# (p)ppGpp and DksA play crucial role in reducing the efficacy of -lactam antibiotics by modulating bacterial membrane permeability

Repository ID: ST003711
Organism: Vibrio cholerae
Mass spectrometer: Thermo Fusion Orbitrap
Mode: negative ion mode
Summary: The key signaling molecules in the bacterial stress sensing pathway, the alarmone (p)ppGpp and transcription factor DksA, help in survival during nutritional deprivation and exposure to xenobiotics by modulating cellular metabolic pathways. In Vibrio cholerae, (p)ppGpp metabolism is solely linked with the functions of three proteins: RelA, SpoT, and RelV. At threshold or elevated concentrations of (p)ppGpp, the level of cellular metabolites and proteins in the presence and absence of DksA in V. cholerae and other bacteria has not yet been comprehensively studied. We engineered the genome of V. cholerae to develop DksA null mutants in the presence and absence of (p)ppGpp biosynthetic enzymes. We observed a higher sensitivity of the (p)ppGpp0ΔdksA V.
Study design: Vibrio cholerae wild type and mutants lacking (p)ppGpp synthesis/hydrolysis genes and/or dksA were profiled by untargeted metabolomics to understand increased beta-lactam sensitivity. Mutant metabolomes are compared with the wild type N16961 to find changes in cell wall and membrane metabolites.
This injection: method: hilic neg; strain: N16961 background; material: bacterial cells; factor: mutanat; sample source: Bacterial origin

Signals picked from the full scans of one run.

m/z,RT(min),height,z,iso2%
447.031,6.26,1.2e4,-,-
273.002,6.26,1.2e4,-,-
320.110,6.26,1.1e4,-,-
417.021,6.26,8.2e3,-,-
306.939,6.26,8.0e3,-,-
316.981,6.26,7.3e3,-,-
557.008,6.29,6.1e4,1,-
127.051,6.29,5.2e4,-,-
310.958,6.29,4.0e4,-,-
243.039,6.29,3.8e4,-,-
398.026,6.29,3.7e4,-,-
294.963,6.29,3.1e4,-,-
393.044,6.29,2.4e4,-,-
497.092,6.29,2.3e4,-,-
342.984,6.29,2.3e4,-,-
241.012,6.29,2.1e4,-,-
278.968,6.29,1.2e4,-,-
587.019,6.29,1.1e4,-,-
421.006,6.29,9.9e3,-,-
116.983,6.29,9.1e3,-,-
487.026,6.29,7.4e3,-,-
387.115,6.32,6.0e4,-,-
549.063,6.32,6.0e4,-,-
362.051,6.32,5.7e4,-,-
184.986,6.32,4.5e4,-,-
268.983,6.32,4.4e4,-,-
654.986,6.32,4.0e4,1,-
617.029,6.32,3.6e4,-,-
96.960,6.32,2.9e4,-,-
341.026,6.32,2.6e4,-,-
354.984,6.32,2.2e4,-,-
445.016,6.32,2.2e4,-,-
364.945,6.32,2.1e4,-,-
499.107,6.32,1.7e4,-,-
254.901,6.32,1.5e4,-,-
424.966,6.32,1.5e4,-,-
427.005,6.32,1.5e4,-,-
779.082,6.32,1.4e4,-,-
420.022,6.32,1.3e4,-,-
258.971,6.32,1.3e4,-,-
